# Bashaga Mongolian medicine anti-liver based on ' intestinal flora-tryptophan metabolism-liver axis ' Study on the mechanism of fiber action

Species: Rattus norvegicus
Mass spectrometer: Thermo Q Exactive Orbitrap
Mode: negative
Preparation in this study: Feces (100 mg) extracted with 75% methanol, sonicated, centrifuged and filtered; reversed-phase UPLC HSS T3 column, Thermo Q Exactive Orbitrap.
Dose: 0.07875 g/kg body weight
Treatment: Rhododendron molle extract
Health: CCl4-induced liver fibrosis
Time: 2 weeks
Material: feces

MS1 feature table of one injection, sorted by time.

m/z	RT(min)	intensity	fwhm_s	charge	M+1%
179.0343	3.20	1.3e5	11	-	-
198.0766	3.20	1.3e5	21	-	-
366.1306	3.20	1.2e5	21	-	-
283.9868	3.20	9.2e4	9	-	-
519.1438	3.20	9.1e4	11	-	-
259.0283	3.20	7.4e4	17	-	-
230.0310	3.20	5.8e4	13	-	-
307.1664	3.20	4.9e4	9	-	-
258.0442	3.20	4.8e4	9	-	-
361.1616	3.20	4.7e4	9	-	-
176.8254	3.20	4.0e4	13	-	-
327.1113	3.20	3.7e4	9	-	-
237.0614	3.20	3.4e4	9	-	-
255.0622	3.20	3.4e4	15	-	-
136.8906	3.24	5.1e5	26	-	-
341.0627	3.24	3.8e5	11	1	15
239.1036	3.24	3.6e5	11	-	-
203.0920	3.24	3.1e5	9	-	-
197.8516	3.24	2.6e5	17	-	-
321.1014	3.24	2.6e5	11	1	32
175.0968	3.24	1.9e5	11	-	-
187.0605	3.24	1.9e5	19	-	-
199.8496	3.24	1.7e5	38	-	-
295.1666	3.24	1.6e5	9	-	-
243.8992	3.24	1.4e5	21	-	-
305.0702	3.24	1.3e5	30	-	-
356.0470	3.24	1.1e5	17	-	-
291.1815	3.24	1.1e5	21	-	-
332.0780	3.24	1.1e5	15	-	-
199.8045	3.24	9.3e4	7	-	-
303.1354	3.24	8.1e4	9	-	-
199.0607	3.24	8.0e4	13	-	-
349.0962	3.24	7.9e4	40	-	-
122.8930	3.24	7.4e4	23	-	-
181.0711	3.24	7.1e4	19	-	-
267.0988	3.24	7.1e4	13	-	-
297.0365	3.24	6.9e4	11	-	-
385.1073	3.24	6.4e4	13	-	-
264.0878	3.24	6.2e4	9	-	-
339.0550	3.24	6.1e4	11	-	-
335.2078	3.24	6.0e4	17	-	-
185.0813	3.24	5.0e4	28	-	-
283.0839	3.24	5.0e4	13	-	-
208.9359	3.24	4.7e4	23	-	-
211.0606	3.24	4.7e4	28	-	-
225.9264	3.24	4.5e4	13	-	-
148.9663	3.24	3.9e4	13	-	-
143.8642	3.24	3.8e4	19	-	-
311.1691	3.24	3.6e4	15	-	-
116.9316	3.24	3.4e4	21	-	-
330.0655	3.24	3.4e4	11	-	-
347.0805	3.24	3.2e4	19	-	-
303.1451	3.27	4.9e5	15	1	14
303.1098	3.27	1.7e5	9	-	-
348.1235	3.27	1.3e5	11	-	-
435.1301	3.27	1.3e5	13	-	-
277.0754	3.27	8.6e4	19	-	-
245.0930	3.27	7.7e4	8	-	-
222.0768	3.27	7.5e4	21	-	-
245.1030	3.27	6.2e4	30	-	-
349.1414	3.27	5.8e4	9	-	-
395.2073	3.27	4.4e4	21	-	-
292.0831	3.27	3.9e4	13	-	-
317.0701	3.27	2.8e4	19	-	-
303.0910	3.31	4.7e5	26	-	-
441.1226	3.31	4.6e5	11	1	21
472.2767	3.31	3.9e5	11	-	-
281.1067	3.31	3.9e5	8	-	-
257.1031	3.31	3.5e5	21	-	-
425.1031	3.31	3.5e5	8	-	-
261.1344	3.31	2.9e5	24	-	-
409.2812	3.31	2.7e5	11	-	-
301.1294	3.31	2.4e5	19	-	-
243.1713	3.31	1.9e5	11	-	-
271.1190	3.31	1.9e5	13	-	-
485.1125	3.31	1.6e5	17	-	-
483.0967	3.31	1.6e5	8	-	-
257.0602	3.31	1.2e5	13	-	-
513.1071	3.31	1.1e5	11	-	-
455.2868	3.31	1.1e5	8	-	-
461.1851	3.31	9.1e4	15	-	-
443.2288	3.31	7.1e4	30	-	-
213.1128	3.31	6.4e4	21	-	-
233.0487	3.31	5.8e4	13	-	-
411.1121	3.31	5.1e4	11	-	-
285.0979	3.31	4.9e4	15	-	-
389.0912	3.31	4.9e4	17	-	-
183.0657	3.31	4.9e4	15	-	-
347.1712	3.31	4.9e4	19	-	-
345.0648	3.31	4.5e4	13	-	-
289.1295	3.31	4.1e4	13	-	-
176.0345	3.34	3.7e5	11	-	-
455.1021	3.34	3.4e5	13	1	21
274.0333	3.34	2.8e5	17	-	-
271.0475	3.34	2.3e5	11	-	-
363.1593	3.34	2.3e5	9	-	-
227.0567	3.34	1.3e5	11	-	-
413.1011	3.34	1.1e5	17	-	-
189.1126	3.34	1.1e5	15	-	-
339.1114	3.34	1.0e5	13	-	-
493.2935	3.34	9.2e4	21	-	-
300.1928	3.34	7.6e4	11	-	-
296.1141	3.34	6.8e4	8	-	-
391.1058	3.34	5.2e4	15	-	-
243.0873	3.34	5.1e4	21	-	-
127.0138	3.34	4.9e4	36	-	-
333.1348	3.38	4.9e5	9	-	-
215.0920	3.38	3.7e5	32	-	-
319.0858	3.38	3.5e5	19	-	-
201.0763	3.38	3.2e5	11	-	-
539.1708	3.38	2.7e5	9	1	26
305.1066	3.38	2.6e5	21	-	-
271.0826	3.38	2.6e5	9	-	-
437.1716	3.38	2.1e5	9	-	-
366.8876	3.38	1.6e5	11	-	-
248.0563	3.38	1.5e5	9	-	-
299.0706	3.38	1.1e5	8	-	-
433.1148	3.38	1.1e5	13	-	-
387.1234	3.38	9.4e4	15	-	-
288.1536	3.38	8.9e4	28	-	-
213.0764	3.38	8.5e4	26	-	-
445.1901	3.38	7.7e4	17	-	-
451.2554	3.38	7.3e4	11	-	-
151.0391	3.38	6.8e4	38	-	-
194.0452	3.38	6.5e4	13	-	-
425.0907	3.38	6.4e4	11	-	-
199.0971	3.38	6.2e4	24	-	-
194.9053	3.38	6.1e4	28	-	-
117.0545	3.38	6.0e4	19	-	-
331.0856	3.38	6.0e4	21	-	-
407.1359	3.38	5.5e4	15	-	-
382.2321	3.38	5.4e4	19	-	-
226.0590	3.38	4.4e4	13	-	-
314.1069	3.41	4.0e5	9	-	-
435.2059	3.41	4.0e5	13	-	-
359.0807	3.41	3.4e5	13	-	-
365.1275	3.41	2.6e5	11	-	-
135.8937	3.41	2.2e5	24	-	-
515.1226	3.41	2.1e5	9	-	-
368.8846	3.41	1.9e5	11	-	-
233.1392	3.41	1.5e5	13	-	-
197.1177	3.41	1.3e5	9	-	-
467.0657	3.41	1.3e5	13	-	-
277.1558	3.41	1.2e5	13	-	-
348.0434	3.41	1.0e5	9	-	-
501.1439	3.41	1.0e5	17	-	-
351.1482	3.41	9.5e4	13	-	-
247.0646	3.41	8.8e4	19	-	-
681.2776	3.41	8.0e4	13	-	-
137.8908	3.41	7.8e4	19	-	-
441.2130	3.41	6.1e4	11	-	-
486.2533	3.45	3.2e5	9	-	-
319.2126	3.45	2.9e5	26	-	-
497.3347	3.45	2.4e5	9	-	-
343.0858	3.45	1.9e5	38	-	-
361.1414	3.45	1.9e5	9	-	-
303.6067	3.45	1.7e5	15	-	-
323.1171	3.45	1.6e5	24	-	-
132.8991	3.45	1.0e5	24	-	-
294.0986	3.45	6.7e4	15	-	-
343.0491	3.49	5.4e5	6	-	-
177.0549	3.49	5.4e5	6	-	-
295.1222	3.49	5.0e5	9	-	-
635.2720	3.49	4.8e5	9	-	-
600.3896	3.49	4.4e5	6	-	-
377.2182	3.49	4.2e5	19	-	-
466.2922	3.49	4.1e5	15	-	-
153.8676	3.49	3.5e5	19	-	-
133.0648	3.49	3.0e5	6	-	-
329.0697	3.49	2.8e5	6	-	-
287.0961	3.49	2.6e5	21	-	-
289.1117	3.49	2.5e5	9	-	-
155.8646	3.49	2.1e5	17	-	-
255.0876	3.49	2.1e5	21	-	-
473.3229	3.49	2.1e5	8	-	-
319.1304	3.49	2.1e5	9	-	-
515.1937	3.49	1.9e5	13	-	-
327.0763	3.49	1.8e5	6	-	-
317.1606	3.49	1.7e5	15	-	-
631.2415	3.49	1.6e5	11	-	-
514.1801	3.49	1.5e5	11	-	-
323.0803	3.49	1.4e5	9	-	-
279.0911	3.49	1.3e5	26	-	-
303.1814	3.49	1.2e5	28	-	-
464.2767	3.49	1.0e5	13	-	-
249.0801	3.49	1.0e5	17	-	-
367.1764	3.49	9.9e4	13	-	-
419.0992	3.49	9.7e4	13	-	-
337.0962	3.49	9.2e4	13	-	-
123.0440	3.49	8.6e4	11	-	-
312.6121	3.49	8.3e4	15	-	-
304.6145	3.49	7.9e4	25	-	-
346.1043	3.49	7.8e4	15	-	-
196.0609	3.49	7.7e4	13	-	-
428.2374	3.49	7.4e4	19	-	-
411.2032	3.49	7.3e4	17	-	-
305.1155	3.49	7.3e4	17	-	-
319.1763	3.49	6.6e4	9	-	-
321.1460	3.49	6.1e4	21	-	-
157.8619	3.49	5.5e4	24	-	-
197.0449	3.52	3.2e5	8	-	-
253.1081	3.52	2.5e5	19	-	-
559.1818	3.52	2.3e5	13	-	-
275.0596	3.52	1.0e5	19	-	-
362.1454	3.52	9.5e4	13	-	-
109.0395	3.52	7.8e4	15	-	-
189.8574	3.56	1.3e5	11	-	-
224.8267	3.56	6.4e4	11	-	-
513.1766	3.59	4.7e5	13	-	-
307.1220	3.59	4.4e5	10	-	-
254.1032	3.59	3.5e5	8	-	-
275.1502	3.59	3.2e5	8	-	-
795.4324	3.59	2.8e5	8	-	-
201.1126	3.59	2.6e5	17	-	-
527.1560	3.59	2.4e5	8	-	-
333.1921	3.59	2.2e5	34	-	-
203.1283	3.59	2.1e5	17	-	-
423.0757	3.59	2.1e5	15	-	-
715.4711	3.59	2.1e5	8	-	-
132.0444	3.59	1.2e5	11	-	-
162.8381	3.59	1.1e5	11	-	-
353.1974	3.59	1.1e5	21	-	-
236.0721	3.59	9.9e4	41	-	-
456.2818	3.63	5.2e5	10	-	-
289.0753	3.63	4.2e5	15	-	-
253.0714	3.63	3.9e5	11	-	-
431.1738	3.63	3.8e5	43	-	-
181.0862	3.63	3.6e5	6	-	-
237.0802	3.63	3.5e5	13	-	-
313.1657	3.63	3.5e5	23	-	-
393.2863	3.63	3.5e5	11	-	-
231.1234	3.63	3.4e5	10	-	-
369.2282	3.63	3.3e5	67	1	31
349.1325	3.63	3.2e5	11	-	-
427.2337	3.63	3.2e5	43	-	-
285.1344	3.63	3.1e5	34	-	-
441.1222	3.63	2.9e5	11	-	-
498.2560	3.63	2.7e5	10	-	-
137.0233	3.63	2.7e5	8	-	-
908.5166	3.63	2.7e5	6	-	-
470.2608	3.63	2.6e5	19	-	-
331.1763	3.63	2.5e5	23	-	-
399.0834	3.63	2.3e5	8	-	-
439.2920	3.63	2.3e5	8	-	-
665.2834	3.63	2.2e5	17	-	-
181.0498	3.63	2.1e5	8	-	-
423.2964	3.63	1.8e5	8	-	-
591.2816	3.63	1.8e5	17	-	-
323.1611	3.63	1.8e5	8	-	-
167.0340	3.63	1.7e5	8	-	-
563.2885	3.63	1.6e5	11	-	-
435.2597	3.63	1.6e5	23	-	-
327.1451	3.63	1.6e5	30	-	-
463.1630	3.63	1.4e5	6	-	-
545.3332	3.63	1.4e5	19	-	-
313.1294	3.63	1.3e5	17	-	-
255.1237	3.63	1.3e5	28	-	-
426.2351	3.63	1.2e5	6	-	-
315.0908	3.63	9.1e4	30	-	-
443.1743	3.63	7.9e4	19	-	-
385.0933	3.66	5.6e5	11	-	-
419.2110	3.66	5.3e5	15	1	31
417.1194	3.66	5.1e5	13	-	-
437.0294	3.66	4.8e5	8	-	-
426.0303	3.66	4.4e5	8	-	-
591.3192	3.66	4.3e5	11	-	-
407.2651	3.66	4.2e5	11	-	-
579.1503	3.66	3.5e5	8	-	-
348.1663	3.66	2.9e5	11	-	-
347.1501	3.66	2.9e5	8	-	-
401.1247	3.66	2.8e5	8	-	-
209.0811	3.66	2.7e5	8	-	-
435.0324	3.66	2.6e5	8	-	-
403.1405	3.66	2.6e5	13	-	-
309.1012	3.66	2.5e5	13	-	-
589.1924	3.66	2.3e5	11	-	-
511.1610	3.66	2.1e5	13	-	-
339.0947	3.66	2.1e5	8	-	-
543.1875	3.66	2.1e5	13	-	-
244.0698	3.66	2.0e5	15	-	-
417.1953	3.66	2.0e5	41	-	-
467.1951	3.66	1.9e5	10	-	-
530.2540	3.66	1.9e5	8	-	-
373.0942	3.66	1.9e5	15	-	-
573.1977	3.66	1.7e5	11	-	-
461.1480	3.66	1.6e5	15	-	-
211.0970	3.66	1.6e5	15	-	-
431.1353	3.66	1.5e5	8	-	-
473.1851	3.66	1.5e5	34	-	-
451.2005	3.66	1.4e5	43	-	-
419.2285	3.66	1.2e5	15	-	-
453.2157	3.66	1.1e5	21	-	-
433.1524	3.66	1.1e5	10	-	-
421.2445	3.66	9.3e4	21	-	-
450.2973	3.70	5.2e5	8	-	-
375.1087	3.70	3.9e5	17	-	-
443.0981	3.70	3.7e5	8	-	-
453.2972	3.70	3.2e5	8	-	-
329.1605	3.70	2.2e5	23	-	-
375.2024	3.70	2.2e5	19	-	-
543.3182	3.70	2.2e5	23	-	-
425.2186	3.70	2.0e5	28	-	-
399.2025	3.70	1.9e5	21	-	-
355.1762	3.70	1.9e5	41	-	-
561.2742	3.70	1.8e5	13	-	-
511.2913	3.70	1.7e5	19	-	-
327.0905	3.70	1.6e5	17	-	-
468.2462	3.70	1.6e5	21	-	-
555.3176	3.70	1.5e5	41	-	-
252.0335	3.70	1.5e5	11	-	-
417.2497	3.70	1.2e5	11	-	-
379.2127	3.73	5.4e5	28	1	24
383.0774	3.73	5.4e5	9	-	-
345.0995	3.73	4.3e5	30	-	-
353.1271	3.73	4.0e5	11	-	-
347.2079	3.73	2.9e5	17	-	-
283.1188	3.73	2.8e5	26	-	-
468.2963	3.73	2.8e5	17	-	-
541.1718	3.73	2.7e5	13	-	-
263.0959	3.73	2.5e5	13	-	-
449.1843	3.73	2.3e5	17	-	-
452.2504	3.73	1.9e5	34	-	-
337.1326	3.73	1.9e5	17	-	-
377.1613	3.73	1.7e5	19	-	-
529.2838	3.73	1.6e5	34	-	-
617.2993	3.73	1.6e5	15	-	-
493.2797	3.73	1.6e5	41	-	-
499.2008	3.73	1.4e5	45	-	-
569.3333	3.73	1.1e5	34	-	-
377.1244	3.77	5.1e5	13	-	-
383.2077	3.77	5.1e5	26	1	23
299.0955	3.77	4.6e5	11	-	-
481.1645	3.77	4.4e5	9	-	-
305.1175	3.77	4.2e5	9	-	-
317.1062	3.77	4.2e5	13	-	-
525.3073	3.77	4.0e5	34	1	33
357.1919	3.77	3.7e5	28	-	-
363.1089	3.77	3.7e5	9	-	-
421.1532	3.77	3.3e5	19	-	-
631.2762	3.77	3.3e5	9	-	-
429.1585	3.77	3.2e5	21	-	-
269.1394	3.77	2.9e5	28	-	-
571.2551	3.77	2.8e5	13	-	-
513.3077	3.77	2.8e5	17	-	-
229.1078	3.77	2.8e5	19	-	-
247.1550	3.77	2.6e5	11	-	-
211.0606	3.77	2.4e5	9	-	-
425.1852	3.77	2.4e5	24	-	-
454.2664	3.77	2.3e5	23	-	-
503.2325	3.77	2.1e5	19	-	-
335.1170	3.77	1.9e5	19	-	-
417.2131	3.77	1.8e5	21	-	-
401.1635	3.77	1.8e5	21	-	-
516.2928	3.77	1.8e5	32	-	-
590.3007	3.77	1.7e5	11	-	-
343.1200	3.77	1.6e5	13	-	-
599.1763	3.77	1.6e5	11	-	-
541.3018	3.77	1.5e5	23	-	-
355.0857	3.77	1.4e5	9	-	-
483.2604	3.77	1.4e5	21	-	-
553.3024	3.77	1.4e5	30	-	-
282.0857	3.77	1.3e5	9	-	-
573.2734	3.77	1.3e5	19	-	-
439.2698	3.80	5.0e5	28	-	-
241.1442	3.80	5.0e5	15	-	-
385.2232	3.80	4.8e5	47	-	-
405.2496	3.80	4.6e5	24	-	-
501.2167	3.80	4.5e5	24	1	29
127.0753	3.80	4.2e5	9	-	-
495.2962	3.80	3.9e5	34	1	32
633.2448	3.80	3.7e5	11	-	-
351.1116	3.80	3.6e5	11	-	-
401.2181	3.80	3.5e5	45	-	-
574.3051	3.80	3.5e5	17	-	-
414.0805	3.80	3.2e5	9	-	-
433.1901	3.80	3.2e5	28	-	-
555.1874	3.80	2.9e5	13	-	-
297.1339	3.80	2.9e5	32	-	-
615.2091	3.80	2.5e5	9	-	-
489.2710	3.80	2.5e5	17	-	-
373.1869	3.80	2.4e5	24	-	-
527.2682	3.80	2.3e5	30	-	-
445.1536	3.80	2.2e5	17	-	-
613.1927	3.80	2.1e5	13	-	-
311.1499	3.80	2.1e5	28	-	-
496.2402	3.80	2.1e5	13	-	-
437.2211	3.80	2.0e5	17	-	-
430.2810	3.80	2.0e5	9	-	-
447.1689	3.80	1.8e5	23	-	-
239.1286	3.80	1.8e5	17	-	-
619.3154	3.80	1.7e5	15	-	-
395.2916	3.80	1.7e5	9	-	-
583.2576	3.80	1.7e5	19	-	-
554.3413	3.80	1.6e5	15	-	-
603.3204	3.80	1.4e5	39	-	-
557.2421	3.80	1.4e5	21	-	-
585.2729	3.80	1.3e5	54	-	-
535.2914	3.80	1.2e5	37	-	-
371.2074	3.80	1.2e5	32	-	-
341.1603	3.80	1.1e5	30	-	-
